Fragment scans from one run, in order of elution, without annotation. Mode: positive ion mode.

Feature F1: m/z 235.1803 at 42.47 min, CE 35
(86.0349, 100%)
(87.0938, 6%)
(166.0659, 4%)

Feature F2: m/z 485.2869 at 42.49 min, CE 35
(313.2544, 100%)
(449.3251, 25%)
(466.1110, 8%)
(466.9362, 83%)

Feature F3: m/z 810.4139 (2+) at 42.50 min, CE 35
(308.1760, 5%)
(456.1810, 4%)
(538.3099, 3%)
(665.8892, 13%)
(666.5084, 14%)
(680.0656, 87%)
(681.0284, 17%)
(722.3947, 14%)
(723.2350, 13%)
(727.6868, 5%)
(728.6585, 4%)
(736.4030, 100%)
(737.0530, 91%)
(737.9717, 5%)
(787.7801, 12%)
(788.6563, 18%)
(793.1962, 10%)
(794.0674, 7%)
(801.8171, 21%)
(994.4265, 6%)
(995.4937, 3%)
(1065.3903, 14%)
(1066.4963, 7%)
(1164.5142, 33%)
(1165.5505, 20%)
(1166.5322, 5%)
(1221.5420, 14%)
(1222.5542, 9%)

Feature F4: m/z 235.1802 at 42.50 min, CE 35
(86.0354, 100%)
(87.0600, 7%)

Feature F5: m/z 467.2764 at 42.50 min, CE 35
(254.3213, 14%)
(353.7554, 10%)
(449.2815, 100%)

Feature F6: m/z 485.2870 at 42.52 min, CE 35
(313.2601, 100%)
(449.2499, 30%)
(465.7434, 5%)
(466.3687, 8%)
(467.0400, 82%)

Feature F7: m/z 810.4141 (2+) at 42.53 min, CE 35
(308.1812, 4%)
(456.2169, 4%)
(666.0560, 22%)
(666.9813, 7%)
(671.5632, 3%)
(679.7728, 47%)
(680.6038, 60%)
(722.6241, 21%)
(723.5433, 6%)
(727.6084, 6%)
(728.2378, 6%)
(736.3943, 100%)
(737.0403, 95%)
(738.0212, 12%)
(787.8922, 19%)
(788.5033, 17%)
(793.1847, 12%)
(794.0925, 6%)
(801.8250, 26%)
(802.4619, 5%)
(994.4323, 6%)
(995.5099, 3%)
(1065.4353, 13%)
(1066.3992, 10%)
(1164.5068, 40%)
(1165.5372, 20%)
(1166.5289, 6%)
(1221.5509, 16%)
(1222.5326, 9%)
(1223.6061, 3%)

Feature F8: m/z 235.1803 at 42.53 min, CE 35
(86.0564, 100%)
(87.0673, 6%)

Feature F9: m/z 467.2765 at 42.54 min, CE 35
(254.2548, 15%)
(313.3241, 6%)
(449.2484, 100%)

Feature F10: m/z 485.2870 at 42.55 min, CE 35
(313.3162, 100%)
(449.2312, 31%)
(466.1009, 12%)
(466.9604, 74%)

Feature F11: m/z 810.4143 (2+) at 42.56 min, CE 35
(308.2246, 5%)
(439.2612, 3%)
(456.3836, 5%)
(555.1993, 4%)
(666.0989, 24%)
(679.8008, 47%)
(680.5101, 50%)
(681.5286, 5%)
(722.6165, 21%)
(723.4734, 4%)
(727.8276, 7%)
(736.3281, 96%)
(737.1277, 100%)
(787.9564, 15%)
(788.6277, 12%)
(793.0613, 8%)
(794.1594, 7%)
(801.7728, 25%)
(802.5134, 4%)
(994.3777, 9%)
(995.3745, 3%)
(1065.4711, 14%)
(1066.4822, 7%)
(1164.5118, 31%)
(1165.5428, 19%)
(1166.5808, 4%)
(1221.5820, 15%)
(1222.5972, 7%)
(1223.5154, 4%)

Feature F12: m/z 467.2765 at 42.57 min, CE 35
(313.3263, 19%)
(449.2544, 100%)

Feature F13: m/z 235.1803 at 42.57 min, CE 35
(86.0536, 100%)
(87.0790, 44%)
(151.0530, 4%)
(166.1721, 30%)

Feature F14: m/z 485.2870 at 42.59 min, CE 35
(313.2897, 100%)
(449.2209, 29%)
(466.3022, 16%)
(467.0256, 76%)

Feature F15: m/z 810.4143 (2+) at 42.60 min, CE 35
(308.2664, 4%)
(456.3358, 5%)
(666.0978, 21%)
(667.0505, 3%)
(680.1144, 85%)
(681.0539, 17%)
(722.5682, 22%)
(723.6204, 8%)
(727.6956, 6%)
(736.3617, 100%)
(737.0823, 90%)
(738.0245, 9%)
(787.8696, 16%)
(788.5049, 12%)
(793.6694, 8%)
(801.7053, 24%)
(802.5807, 3%)
(994.3749, 7%)
(995.3738, 4%)
(1065.4508, 14%)
(1066.4495, 7%)
(1164.5327, 30%)
(1165.5121, 17%)
(1166.4634, 6%)
(1221.5127, 13%)
(1222.4786, 9%)
(1223.4817, 4%)

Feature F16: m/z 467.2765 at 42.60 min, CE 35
(313.3133, 19%)
(449.2559, 100%)

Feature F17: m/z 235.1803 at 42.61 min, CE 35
(86.0572, 100%)
(87.0749, 43%)
(151.0417, 5%)
(166.0409, 31%)

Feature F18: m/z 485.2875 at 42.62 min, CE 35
(313.2744, 100%)
(449.2280, 29%)
(466.1825, 14%)
(466.9687, 82%)

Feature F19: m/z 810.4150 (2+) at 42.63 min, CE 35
(666.0640, 10%)
(680.0534, 39%)
(681.0613, 9%)
(722.6658, 10%)
(727.6638, 4%)
(736.7468, 100%)
(788.1802, 14%)
(793.7481, 6%)
(801.7300, 10%)
(994.3851, 3%)
(1065.4384, 7%)
(1066.4514, 5%)
(1164.4492, 14%)
(1165.4789, 10%)
(1221.5276, 6%)
(1222.6001, 5%)

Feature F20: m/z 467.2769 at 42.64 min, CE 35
(313.2740, 19%)
(449.2452, 100%)

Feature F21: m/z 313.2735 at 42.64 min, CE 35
(95.0555, 48%)
(97.0001, 15%)
(103.1055, 7%)
(109.0474, 48%)
(111.1291, 8%)
(117.0890, 4%)
(123.0651, 33%)
(135.1420, 3%)
(139.0820, 5%)
(149.1743, 4%)
(151.1678, 11%)
(165.0457, 9%)
(173.1965, 5%)
(187.1447, 4%)
(239.0510, 35%)
(257.2851, 100%)
(284.9349, 5%)
(295.1891, 7%)

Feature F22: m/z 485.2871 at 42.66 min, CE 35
(313.2662, 100%)
(449.2707, 28%)
(466.2561, 12%)
(467.0326, 76%)

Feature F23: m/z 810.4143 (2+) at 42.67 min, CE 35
(666.0344, 15%)
(679.7485, 27%)
(680.5153, 32%)
(681.4798, 3%)
(722.6091, 14%)
(727.8027, 4%)
(736.5996, 100%)
(737.5811, 17%)
(787.8187, 6%)
(788.5541, 13%)
(793.0773, 6%)
(794.0201, 4%)
(801.7530, 13%)
(994.4021, 4%)
(1065.4854, 8%)
(1066.5031, 4%)
(1164.4751, 18%)
(1165.5089, 10%)
(1166.5463, 4%)
(1221.5808, 8%)
(1222.5775, 5%)

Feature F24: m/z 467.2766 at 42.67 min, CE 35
(313.3130, 19%)
(354.4743, 6%)
(449.2307, 100%)

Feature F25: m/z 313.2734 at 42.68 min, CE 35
(95.0509, 52%)
(97.0647, 23%)
(103.0828, 10%)
(109.1096, 49%)
(111.0727, 5%)
(113.0472, 3%)
(117.1273, 6%)
(121.1635, 4%)
(123.0577, 35%)
(137.1046, 20%)
(139.0142, 4%)
(151.0905, 11%)
(165.1500, 7%)
(187.1771, 4%)
(201.2207, 3%)
(221.2406, 8%)
(237.2508, 3%)
(239.2831, 29%)
(257.2416, 100%)
(271.0538, 3%)
(285.1299, 4%)
(295.1575, 8%)

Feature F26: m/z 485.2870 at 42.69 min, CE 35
(313.2627, 100%)
(449.3340, 30%)
(466.1091, 12%)
(466.9703, 84%)

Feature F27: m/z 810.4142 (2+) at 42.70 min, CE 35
(308.2082, 3%)
(665.8942, 10%)
(666.5628, 4%)
(680.0392, 52%)
(681.0764, 11%)
(722.3836, 7%)
(723.0643, 10%)
(728.0745, 6%)
(736.5822, 100%)
(737.6047, 19%)
(787.8430, 7%)
(788.4450, 9%)
(793.5356, 5%)
(801.8339, 14%)
(994.3479, 5%)
(1065.3953, 9%)
(1066.3962, 4%)
(1164.5076, 19%)
(1165.5280, 12%)
(1166.5110, 4%)
(1221.4502, 7%)
(1222.4772, 6%)

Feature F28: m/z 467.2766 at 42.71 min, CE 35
(313.2780, 19%)
(449.2359, 100%)

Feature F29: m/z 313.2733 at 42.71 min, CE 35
(93.0783, 5%)
(97.0074, 21%)
(103.0946, 6%)
(109.0448, 53%)
(111.0385, 9%)
(117.1201, 5%)
(123.0798, 39%)
(125.0526, 7%)
(135.1320, 4%)
(137.1578, 21%)
(139.0402, 4%)
(149.1945, 4%)
(151.1149, 12%)
(165.2119, 10%)
(239.0876, 39%)
(247.1130, 3%)
(257.2636, 100%)
(294.9661, 6%)

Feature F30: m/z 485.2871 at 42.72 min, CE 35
(313.2309, 100%)
(449.2435, 30%)
(466.3005, 18%)
(467.1374, 77%)

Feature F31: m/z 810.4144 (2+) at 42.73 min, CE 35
(308.1807, 3%)
(666.1213, 14%)
(679.7822, 26%)
(680.4186, 20%)
(681.0892, 8%)
(722.6861, 11%)
(723.6752, 4%)
(728.1768, 4%)
(736.5975, 100%)
(737.5748, 21%)
(787.9555, 11%)
(788.5872, 7%)
(792.8365, 3%)
(793.5602, 5%)
(801.8729, 15%)
(994.3826, 4%)
(1065.4241, 10%)
(1066.4640, 4%)
(1164.4576, 20%)
(1165.5176, 12%)
(1166.5063, 5%)
(1221.5408, 7%)
(1222.5299, 5%)

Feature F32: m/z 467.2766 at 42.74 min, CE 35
(313.2976, 19%)
(449.2565, 100%)

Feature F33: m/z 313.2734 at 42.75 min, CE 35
(97.0931, 17%)
(103.0834, 8%)
(109.0867, 44%)
(111.0879, 11%)
(117.0892, 5%)
(123.1256, 29%)
(125.0438, 8%)
(137.1358, 18%)
(139.1503, 3%)
(145.0925, 3%)
(151.1982, 10%)
(165.2148, 10%)
(173.1612, 4%)
(187.1892, 4%)
(221.2318, 10%)
(239.2061, 28%)
(257.2657, 100%)
(285.1926, 3%)
(295.1729, 7%)

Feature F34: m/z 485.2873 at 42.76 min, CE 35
(313.2459, 100%)
(449.2208, 27%)
(466.3855, 22%)
(467.0510, 69%)

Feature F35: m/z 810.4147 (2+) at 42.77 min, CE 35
(666.0699, 13%)
(667.0414, 4%)
(679.7829, 29%)
(680.5168, 31%)
(681.6401, 3%)
(722.6143, 12%)
(723.6134, 4%)
(727.6127, 3%)
(736.5717, 100%)
(737.6025, 18%)
(788.1355, 17%)
(789.1124, 4%)
(793.0589, 5%)
(793.9452, 5%)
(801.8835, 17%)
(994.3193, 4%)
(1065.4683, 7%)
(1066.4611, 4%)
(1164.4338, 18%)
(1165.4666, 13%)
(1166.5200, 5%)
(1221.5410, 8%)
(1222.5432, 5%)

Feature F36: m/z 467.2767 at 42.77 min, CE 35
(313.3018, 22%)
(354.4206, 9%)
(449.2480, 100%)

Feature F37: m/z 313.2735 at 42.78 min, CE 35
(97.0950, 19%)
(103.0476, 8%)
(109.0410, 57%)
(111.1213, 12%)
(117.1475, 4%)
(121.1018, 5%)
(125.0950, 8%)
(137.1502, 21%)
(151.1085, 12%)
(165.1846, 7%)
(219.2693, 3%)
(221.2291, 7%)
(239.1772, 31%)
(257.1998, 100%)
(285.0763, 5%)
(295.2446, 8%)

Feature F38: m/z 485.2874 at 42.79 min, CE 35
(313.2303, 100%)
(449.2283, 32%)
(466.2683, 18%)
(467.0126, 71%)

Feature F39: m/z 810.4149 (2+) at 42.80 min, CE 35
(665.9666, 9%)
(666.5681, 5%)
(680.0763, 48%)
(681.1061, 7%)
(722.3669, 7%)
(723.1148, 8%)
(727.6334, 4%)
(736.0627, 7%)
(736.7471, 100%)
(737.9673, 4%)
(787.8246, 9%)
(788.5528, 9%)
(793.6502, 6%)
(801.8928, 12%)
(994.4058, 4%)
(1065.3992, 7%)
(1066.3828, 5%)
(1164.4575, 18%)
(1165.4932, 10%)
(1166.5272, 3%)
(1221.4567, 7%)
(1222.5007, 5%)

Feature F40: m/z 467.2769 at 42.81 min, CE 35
(313.3170, 19%)
(352.5146, 3%)
(354.4116, 9%)
(449.2007, 100%)

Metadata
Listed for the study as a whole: Jatropha curcas, blank sample
Acquired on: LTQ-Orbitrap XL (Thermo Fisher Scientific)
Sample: isolate: KDRI2022_SE15_JC0001; tissue: fruit; dev stage: stage 1 (female flower-buds); organism: Jatropha curcas
Data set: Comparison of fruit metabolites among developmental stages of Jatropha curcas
